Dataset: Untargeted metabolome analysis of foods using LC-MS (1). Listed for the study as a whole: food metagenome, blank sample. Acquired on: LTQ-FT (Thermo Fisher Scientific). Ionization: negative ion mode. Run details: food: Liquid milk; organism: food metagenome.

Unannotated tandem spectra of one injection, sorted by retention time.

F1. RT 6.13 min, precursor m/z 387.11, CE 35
strong (>30%): 341.063
medium (5-30%): 369.008 161.018 298.885 168.044 178.871 342.934 343.970
weak (<5%): 262.966 297.011 369.894 345.143 296.211

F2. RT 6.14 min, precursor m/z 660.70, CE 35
strong (>30%): 352.823
medium (5-30%): 262.988 635.911 640.796 615.065 630.194 518.178 354.955 397.314 602.740 555.233
weak (<5%): 218.851 570.403 540.933 598.665

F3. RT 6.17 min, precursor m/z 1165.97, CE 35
strong (>30%): 1006.097
medium (5-30%): 905.939 824.161 723.943

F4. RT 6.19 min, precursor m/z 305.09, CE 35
strong (>30%): 259.140
medium (5-30%): 260.843 179.126 261.855 286.979 243.243 124.975 195.171
weak (<5%): 276.921 217.036 131.036 188.862 238.857 175.036 244.928 233.169 275.206 268.975

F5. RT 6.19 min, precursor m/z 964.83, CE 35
strong (>30%): 878.983
medium (5-30%): 943.465 739.145 875.058

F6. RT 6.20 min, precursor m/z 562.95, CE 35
strong (>30%): 517.044
medium (5-30%): 519.619 428.900 358.066 378.997 455.101 518.631 204.041 505.018 415.706
weak (<5%): 502.685

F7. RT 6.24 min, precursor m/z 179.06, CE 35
strong (>30%): 160.929 134.960 142.892 88.881
medium (5-30%): 150.955 98.951 136.990 71.029 100.899
weak (<5%): 149.101 112.961 133.051 86.981 125.127 122.977

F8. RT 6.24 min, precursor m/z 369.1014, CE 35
strong (>30%): 323.125
weak (<5%): 350.929

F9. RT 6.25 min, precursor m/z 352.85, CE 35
strong (>30%): 262.940
medium (5-30%): 308.746 307.040 264.724 190.982

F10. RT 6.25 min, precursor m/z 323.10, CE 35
strong (>30%): 277.137 305.160 233.205 160.912 292.974
medium (5-30%): 279.096 264.018 113.018 215.069 220.746 197.074 263.048 131.065 142.910 255.134 246.879
weak (<5%): 125.055 179.140

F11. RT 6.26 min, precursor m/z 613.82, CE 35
strong (>30%): 591.015 568.141
medium (5-30%): 522.878 423.805 567.352 507.560 592.378

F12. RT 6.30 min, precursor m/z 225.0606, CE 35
strong (>30%): 178.940
medium (5-30%): 207.108
weak (<5%): 181.080 163.183
